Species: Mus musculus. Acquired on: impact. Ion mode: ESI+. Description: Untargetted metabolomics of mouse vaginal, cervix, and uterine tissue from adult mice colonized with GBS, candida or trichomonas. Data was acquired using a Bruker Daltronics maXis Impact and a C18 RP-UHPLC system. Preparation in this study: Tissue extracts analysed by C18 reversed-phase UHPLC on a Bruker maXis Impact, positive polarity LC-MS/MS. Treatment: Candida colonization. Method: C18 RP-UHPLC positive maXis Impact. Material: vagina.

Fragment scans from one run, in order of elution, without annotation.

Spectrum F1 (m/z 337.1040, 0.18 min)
244.8817 (5), 269.9207 (10), 272.8855 (8), 276.9106 (26), 290.8990 (20), 294.9185 (100), 295.9164 (22), 296.8868 (5), 296.9176 (9), 297.8947 (5), 299.9030 (13), 301.8994 (6), 308.9066 (30), 312.9282 (66), 313.9287 (9), 314.9274 (16), 317.9361 (10), 326.9147 (9), 331.2140 (9), 337.1033 (7)

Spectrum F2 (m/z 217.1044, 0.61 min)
84.9589 (19), 88.9524 (10), 130.9332 (20), 131.0005 (10), 142.1221 (83), 149.0085 (10), 158.9269 (28), 176.9381 (20), 182.9400 (14), 194.9475 (32), 198.9306 (22), 200.9464 (23), 201.9446 (15), 202.9583 (13), 215.0228 (11), 217.1043 (100)

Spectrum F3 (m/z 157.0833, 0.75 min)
63.0035 (8), 72.9859 (5), 78.9968 (21), 97.0082 (32), 103.9932 (6), 106.9915 (16), 115.9690 (13), 120.9523 (5), 124.9734 (13), 125.0027 (24), 133.9795 (68), 134.9824 (5), 138.9626 (9), 140.9580 (5), 142.9846 (100), 143.9844 (13), 152.9525 (14), 152.9958 (5)

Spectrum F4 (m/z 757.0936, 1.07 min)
136.0726 (20), 644.0121 (100), 645.0129 (17), 646.0098 (3)

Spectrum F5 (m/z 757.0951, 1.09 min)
136.0734 (21), 137.0756 (2), 154.0828 (2), 644.0093 (100), 645.0147 (15), 646.0150 (2)

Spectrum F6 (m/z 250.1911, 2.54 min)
81.0691 (7), 84.0790 (4), 102.0900 (13), 116.1061 (15), 142.1237 (3), 172.9686 (4), 174.9872 (5), 191.9433 (3), 192.9361 (2), 198.9263 (8), 200.9452 (18), 201.9489 (4), 216.9408 (17), 230.9325 (3), 234.9510 (100), 236.9543 (3)

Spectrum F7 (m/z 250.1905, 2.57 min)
102.0907 (8), 116.1072 (14), 123.1179 (8), 156.9746 (3), 174.9841 (3), 184.9678 (3), 191.9454 (8), 198.9312 (15), 200.9451 (14), 201.9476 (3), 212.9376 (4), 216.9413 (25), 230.9272 (4), 232.9362 (3), 234.9515 (100), 239.9388 (3)

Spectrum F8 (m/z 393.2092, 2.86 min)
129.1021 (6), 149.0229 (7), 329.8929 (6), 330.8997 (5), 350.8677 (11), 354.8904 (10), 358.3697 (5), 359.8764 (7), 368.8715 (9), 372.8992 (7), 377.8983 (12), 393.2089 (100)

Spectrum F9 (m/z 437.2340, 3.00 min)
84.0825 (3), 202.1094 (3), 309.9084 (3), 342.8527 (3), 350.8724 (8), 360.8624 (4), 368.8868 (16), 375.1128 (3), 378.8703 (17), 380.8647 (5), 386.8994 (4), 390.8763 (3), 396.8792 (10), 437.2365 (100)

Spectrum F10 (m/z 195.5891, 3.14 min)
106.9915 (5), 107.0486 (15), 120.9511 (5), 124.0068 (7), 135.0445 (26), 138.9642 (15), 142.0168 (18), 156.9749 (31), 160.0265 (19), 162.0658 (6), 174.9820 (100), 178.0388 (10), 192.9848 (7)

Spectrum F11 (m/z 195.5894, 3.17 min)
107.0494 (21), 125.0009 (6), 131.0610 (16), 132.0672 (23), 133.0769 (11), 134.9425 (6), 135.0430 (22), 136.0465 (7), 138.9652 (24), 147.0539 (14), 148.0632 (26), 156.9717 (26), 160.0288 (6), 170.9630 (7), 172.9662 (10), 174.9805 (100), 175.9744 (5), 178.0388 (9), 180.0330 (38), 192.9835 (8)

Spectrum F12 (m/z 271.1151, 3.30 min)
84.9587 (29), 120.0781 (48), 232.9349 (32), 239.9346 (35), 260.9189 (33), 262.9129 (35), 271.1175 (100)

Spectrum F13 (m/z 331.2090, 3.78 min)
85.0645 (3), 95.0875 (3), 102.0938 (3), 123.1181 (6), 202.1079 (3), 241.0971 (7), 255.1107 (6), 281.9016 (3), 299.9065 (4), 308.9090 (4), 329.1909 (15), 331.2096 (100)

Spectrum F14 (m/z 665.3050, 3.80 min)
86.0903 (2), 110.0706 (3), 120.0822 (4), 129.1010 (3), 136.0765 (2), 226.1173 (2), 310.6891 (3), 392.7443 (3), 454.7847 (2), 622.0338 (5), 663.2863 (20), 665.2997 (100)

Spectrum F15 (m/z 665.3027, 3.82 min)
84.0826 (2), 86.0591 (1), 86.0976 (1), 110.0720 (3), 120.0789 (2), 129.1012 (4), 136.0748 (1), 155.0656 (1), 226.1571 (1), 255.1576 (1), 333.0615 (4), 353.1936 (1), 355.0440 (19), 355.2838 (1), 356.0502 (4), 357.0378 (1), 357.1505 (2), 385.0470 (2), 459.1796 (1), 539.4729 (1), 663.2831 (26), 665.2996 (100)

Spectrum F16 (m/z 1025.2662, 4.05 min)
70.0653 (4), 86.0973 (6), 120.0805 (17), 129.1006 (5), 155.0711 (3), 171.1123 (11), 185.1652 (14), 186.1661 (3), 199.1079 (24), 200.1125 (3), 213.1609 (9), 221.1122 (15), 244.1307 (3), 282.1454 (6), 300.1568 (11), 318.1093 (3), 318.1659 (100), 319.1691 (18), 465.2372 (13), 466.2355 (6), 552.2642 (4), 623.3025 (3), 866.7811 (3), 904.7137 (3), 909.4666 (3), 1020.7682 (3), 1021.0342 (3), 1025.2726 (8)

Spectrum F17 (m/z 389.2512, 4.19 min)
202.1070 (2), 299.9053 (1), 318.9087 (2), 321.8798 (1), 329.8918 (2), 336.8730 (1), 336.9128 (4), 346.9036 (2), 350.8710 (1), 364.9069 (2), 368.8831 (2), 370.8847 (2), 387.2338 (4), 389.2516 (100)

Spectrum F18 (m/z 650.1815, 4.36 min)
120.0797 (10), 129.1012 (10), 155.0682 (12), 341.8977 (5), 518.1418 (15), 531.1541 (5), 546.1385 (5), 559.1496 (7), 591.1663 (23), 592.1671 (11), 619.1594 (15), 647.2920 (7), 648.1594 (6), 648.2003 (6), 650.1830 (100)

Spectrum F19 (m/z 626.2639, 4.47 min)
111.0433 (1), 120.0799 (1), 155.0686 (3), 289.9461 (1), 321.0823 (1), 331.9539 (1), 351.9481 (1), 393.9735 (1), 414.9812 (1), 415.9783 (1), 456.9863 (2), 476.9927 (3), 477.9861 (2), 478.9895 (3), 540.0034 (2), 541.0118 (10), 542.0109 (2), 559.0253 (3), 622.0296 (5), 623.0328 (100), 624.0333 (26)

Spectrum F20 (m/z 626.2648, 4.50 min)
141.0552 (1), 155.0702 (2), 246.0956 (1), 246.9192 (1), 274.9341 (1), 393.9679 (2), 394.9713 (2), 414.9847 (1), 415.9722 (2), 416.9712 (1), 456.9887 (2), 457.9841 (1), 475.9963 (1), 476.9957 (2), 477.9846 (2), 478.9926 (4), 540.0051 (2), 540.9586 (1), 541.0109 (13), 542.0118 (1), 559.0222 (3), 560.0245 (2), 622.0297 (8), 622.8136 (1), 622.9113 (3), 623.0317 (100), 624.0342 (29)

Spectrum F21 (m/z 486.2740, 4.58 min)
134.0597 (4), 135.0646 (4), 202.1051 (4), 350.8745 (14), 368.8878 (37), 369.8847 (8), 386.8944 (10), 387.8497 (6), 392.8311 (8), 410.8383 (21), 412.8403 (5), 428.8534 (65), 429.8526 (23), 430.8503 (6), 446.8635 (58), 447.8647 (13), 448.8628 (9), 464.8798 (15), 484.2604 (17), 486.2704 (100)

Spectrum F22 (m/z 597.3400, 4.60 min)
155.0705 (8), 184.0704 (13), 505.4470 (5), 595.3277 (14), 597.3409 (100)

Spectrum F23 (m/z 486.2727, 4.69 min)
121.0499 (2), 134.0573 (6), 135.0662 (3), 202.1069 (3), 232.1219 (4), 292.9058 (5), 332.8674 (3), 350.8764 (10), 368.8861 (21), 386.8972 (8), 392.8341 (4), 396.8644 (3), 410.8467 (9), 411.8453 (4), 412.8417 (3), 428.8529 (40), 429.8577 (12), 430.8569 (8), 446.8642 (32), 447.8600 (5), 448.8663 (5), 449.8251 (3), 464.8712 (11), 484.2548 (15), 486.2727 (100)

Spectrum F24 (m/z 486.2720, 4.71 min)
121.0501 (3), 134.0580 (3), 232.1160 (5), 292.8995 (3), 314.8557 (3), 350.8772 (7), 368.8860 (27), 369.8851 (4), 386.8966 (5), 410.8388 (8), 428.8549 (45), 429.8554 (10), 430.8473 (4), 446.8650 (34), 447.8724 (4), 448.8536 (6), 464.8216 (3), 464.8714 (4), 484.2538 (11), 486.2719 (100)

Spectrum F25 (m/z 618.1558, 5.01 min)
248.9803 (3), 269.9367 (4), 289.9456 (3), 291.9396 (4), 329.9553 (4), 331.9504 (6), 333.9545 (3), 351.9604 (5), 353.9577 (3), 373.9590 (3), 377.2187 (3), 393.9684 (11), 395.9612 (4), 413.9747 (14), 415.9726 (12), 455.9863 (14), 475.9957 (15), 477.9892 (34), 494.0108 (3), 540.0060 (88), 541.0064 (4), 557.1500 (3), 558.0176 (32), 559.1432 (31), 560.1462 (13), 602.0258 (3), 616.1610 (7), 618.1571 (100)

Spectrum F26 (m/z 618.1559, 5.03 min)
155.0708 (5), 248.9811 (3), 269.9403 (3), 289.9417 (5), 290.9263 (4), 291.9434 (4), 309.9520 (3), 331.9554 (7), 351.9605 (8), 377.2182 (3), 393.9719 (15), 395.9679 (3), 413.9797 (12), 415.9723 (10), 455.9872 (17), 457.9850 (4), 475.9935 (14), 477.9889 (33), 496.0032 (3), 540.0073 (80), 541.0079 (4), 557.1638 (3), 558.0153 (31), 559.1431 (32), 560.1418 (12), 561.1454 (3), 616.1562 (6), 618.1574 (100)

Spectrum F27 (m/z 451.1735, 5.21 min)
133.0654 (16), 134.0662 (4), 359.2440 (4), 370.8807 (5), 451.1752 (100)

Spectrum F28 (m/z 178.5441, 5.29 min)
152.0611 (100), 152.9494 (17), 153.0688 (79), 156.9755 (20), 174.9852 (35), 176.9786 (22)

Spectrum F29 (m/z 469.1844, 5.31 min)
133.0674 (10), 292.8958 (3), 323.8844 (3), 446.8519 (4), 467.1781 (4), 469.1844 (100)

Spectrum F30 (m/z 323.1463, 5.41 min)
127.0732 (12), 209.1514 (49), 233.9346 (6), 251.1256 (21), 252.9177 (7), 290.9037 (7), 292.9026 (7), 308.9090 (7), 323.1485 (100)

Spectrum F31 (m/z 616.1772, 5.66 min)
184.0728 (1), 393.9717 (1), 498.1526 (1), 540.0032 (1), 543.1437 (1), 555.1698 (2), 556.1646 (1), 557.0633 (1), 557.1650 (28), 558.0137 (1), 558.1019 (1), 558.1685 (11), 559.1711 (3), 560.1713 (1), 614.1833 (8), 616.1778 (100)

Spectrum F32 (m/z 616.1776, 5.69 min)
498.1522 (1), 543.1494 (1), 555.1705 (2), 556.1720 (1), 557.1639 (30), 558.1667 (12), 559.1696 (2), 614.1820 (7), 616.1773 (100)

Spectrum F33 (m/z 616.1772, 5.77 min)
498.1518 (1), 543.1506 (1), 555.1689 (2), 556.1713 (1), 557.1642 (32), 558.1667 (12), 559.1683 (2), 614.1815 (7), 616.1775 (100)

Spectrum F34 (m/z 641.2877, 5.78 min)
119.0857 (33), 120.0883 (3), 153.0308 (6), 161.0959 (7), 166.0393 (22), 175.0437 (21), 211.0618 (4), 233.0753 (59), 234.0775 (3), 236.0881 (8), 242.0812 (15), 245.0929 (4), 254.0969 (3), 257.0353 (4), 275.0450 (3), 278.0984 (4), 300.1121 (100), 301.1149 (7), 367.1497 (40), 367.6507 (21), 368.1521 (7), 391.1021 (5), 434.1843 (13), 434.6857 (6), 437.1933 (7), 471.1652 (9), 489.1811 (3), 525.1788 (4)

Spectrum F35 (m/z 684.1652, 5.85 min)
155.0752 (5), 184.0731 (4), 437.1961 (5), 499.1559 (6), 519.1490 (6), 521.1382 (53), 522.1446 (25), 523.1519 (6), 539.1496 (10), 540.1501 (4), 550.1785 (7), 579.1555 (9), 593.1616 (5), 594.1672 (47), 595.1730 (20), 612.1727 (10), 613.1851 (9), 638.1619 (10), 654.1808 (9), 656.0565 (4), 656.1697 (100), 657.1722 (42), 658.1776 (10), 680.4622 (18), 681.4627 (17)

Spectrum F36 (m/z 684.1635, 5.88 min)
155.0678 (5), 184.0761 (6), 437.1959 (6), 498.1517 (8), 499.1644 (5), 521.0573 (7), 521.1412 (57), 522.1467 (25), 523.1498 (5), 539.1539 (14), 540.1504 (6), 550.1777 (8), 579.1462 (8), 592.1743 (5), 594.1694 (55), 595.1711 (22), 596.1622 (6), 612.1831 (17), 613.1782 (5), 616.1767 (6), 638.1569 (12), 654.1752 (6), 656.1708 (100), 657.1740 (45), 658.1735 (23), 659.1499 (8), 680.4622 (26), 681.4703 (28)

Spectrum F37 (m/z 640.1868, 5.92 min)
155.0713 (7), 184.0736 (11), 518.1366 (6), 531.1475 (5), 574.1675 (6), 590.1637 (12), 591.1630 (9), 592.1699 (5), 603.1721 (10), 610.6879 (14), 611.1849 (6), 616.1782 (7), 618.1727 (13), 619.1655 (4), 631.1855 (5), 633.1826 (16), 634.1788 (5), 640.1892 (100)

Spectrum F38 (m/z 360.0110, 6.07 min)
70.0660 (9), 88.0755 (5), 114.0902 (12), 132.1020 (81), 150.1133 (7), 192.9573 (4), 255.2331 (100), 256.2361 (25), 262.9214 (10), 263.9157 (8), 290.8947 (7), 299.9028 (5), 353.1651 (5)

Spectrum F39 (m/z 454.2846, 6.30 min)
184.0739 (9), 255.2322 (100), 256.2342 (22), 257.2407 (6), 282.2773 (7), 311.2573 (8), 312.2561 (3), 313.2739 (28), 314.2772 (6), 315.2784 (3), 368.8755 (4), 387.1496 (3), 405.1652 (7), 406.1639 (4), 423.1675 (4), 454.2836 (3)

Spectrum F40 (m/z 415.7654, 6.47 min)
86.0981 (8), 104.1065 (39), 112.9904 (26), 125.0012 (9), 131.0001 (28), 149.0108 (13), 158.0395 (9), 167.0231 (9), 167.0453 (17), 180.9568 (10), 184.0732 (100), 198.9659 (14), 210.9687 (8), 216.9772 (9), 228.9779 (24), 240.1006 (19), 258.0417 (10), 268.1471 (15), 277.1553 (17), 296.0573 (14), 313.2053 (10), 314.0667 (8), 317.1797 (8), 331.2142 (21), 335.1892 (52), 336.1894 (8), 353.1990 (25), 413.2286 (9)

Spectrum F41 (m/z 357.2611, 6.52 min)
125.0016 (2), 255.2316 (14), 256.2354 (2), 282.2831 (2), 319.2141 (2), 329.2032 (2), 331.2163 (2), 337.2107 (3), 357.2621 (100)

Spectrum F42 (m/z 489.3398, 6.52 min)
102.0917 (3), 222.0376 (1), 269.2484 (17), 270.2528 (3), 335.1920 (1), 353.2023 (1), 365.1415 (1), 368.8847 (1), 383.1555 (3), 384.1623 (1), 401.1654 (7), 402.1633 (2), 419.1150 (1), 419.1782 (29), 420.1789 (6), 421.1843 (1), 428.8557 (2), 437.1876 (18), 438.1916 (4), 439.1859 (2), 442.1854 (1), 446.8506 (1), 460.2097 (1), 489.3407 (100)

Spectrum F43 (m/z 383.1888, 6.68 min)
97.9673 (8), 115.9762 (6), 133.9891 (7), 163.0152 (5), 187.0285 (7), 191.0379 (5), 205.0372 (8), 209.0500 (13), 210.0567 (6), 227.0571 (17), 228.0677 (5), 243.0535 (5), 249.0789 (5), 267.0871 (7), 283.2624 (10), 291.0879 (7), 293.1013 (6), 308.2953 (8), 331.2198 (9), 337.2047 (15), 343.2056 (6), 355.2162 (14), 361.2235 (6), 365.1799 (100), 366.1797 (24), 383.1875 (51)

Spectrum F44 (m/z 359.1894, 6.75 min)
97.9688 (3), 110.9746 (5), 115.9771 (4), 133.9889 (3), 146.9949 (4), 148.0021 (4), 163.0130 (4), 165.0083 (4), 184.0724 (3), 199.0281 (5), 201.0421 (6), 203.0634 (4), 217.0398 (5), 223.0602 (3), 228.0649 (4), 229.0385 (6), 235.0491 (4), 241.0708 (4), 247.0624 (5), 249.0813 (3), 254.0825 (4), 262.9160 (6), 265.0766 (10), 266.0832 (4), 341.1779 (89), 342.1806 (19), 343.1912 (6), 359.1891 (100)

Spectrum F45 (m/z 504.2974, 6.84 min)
102.0912 (9), 142.0832 (1), 146.9716 (1), 222.0411 (1), 283.2631 (100), 284.2669 (22), 285.2702 (2), 380.3132 (6), 381.3169 (2), 402.3590 (1), 504.2975 (26)

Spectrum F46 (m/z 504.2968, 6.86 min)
102.0913 (10), 142.0829 (1), 146.9721 (1), 206.0704 (1), 222.0396 (1), 283.2632 (100), 284.2664 (20), 285.2689 (2), 380.3138 (5), 381.3165 (2), 504.2966 (20)

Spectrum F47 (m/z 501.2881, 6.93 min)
102.0903 (9), 142.0832 (1), 146.9735 (1), 222.0399 (1), 283.2631 (100), 284.2662 (13), 285.2698 (1), 380.3136 (4)

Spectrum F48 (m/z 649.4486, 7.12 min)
86.0971 (1), 104.1044 (1), 133.0870 (1), 184.0725 (25), 185.0732 (2), 463.2961 (1), 466.2398 (1), 509.3804 (1), 603.1620 (1), 618.1552 (2), 619.1560 (1), 630.1882 (1), 633.1825 (2), 634.1785 (1), 635.1899 (1), 646.3619 (1), 646.7012 (1), 647.1971 (6), 647.3975 (1), 647.6963 (3), 649.4492 (100)

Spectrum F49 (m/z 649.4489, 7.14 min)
104.1086 (3), 184.0729 (50), 185.0767 (3), 341.2974 (1), 463.2995 (2), 509.3821 (2), 510.3853 (1), 587.2943 (1), 590.1627 (2), 603.1746 (2), 618.1685 (2), 629.1698 (2), 633.1808 (2), 634.1901 (2), 646.3857 (2), 647.1943 (9), 647.3005 (1), 647.6443 (1), 647.6986 (4), 649.4491 (100)

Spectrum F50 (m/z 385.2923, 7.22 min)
271.0795 (3), 283.2644 (100), 284.2673 (32), 297.2798 (10), 298.2855 (3), 324.3256 (4), 332.8907 (3), 369.2074 (4), 373.2281 (3), 385.2934 (89)

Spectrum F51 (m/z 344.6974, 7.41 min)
83.9776 (3), 86.0972 (15), 124.9986 (14), 163.0152 (12), 181.0482 (4), 184.0733 (12), 193.0549 (3), 199.0631 (9), 201.0796 (5), 211.0636 (9), 217.0739 (12), 219.0880 (5), 229.0728 (43), 230.0684 (4), 233.0681 (4), 244.0829 (3), 247.0848 (100), 248.0860 (7), 283.2627 (8), 284.2721 (4), 313.2035 (4), 331.2109 (5)
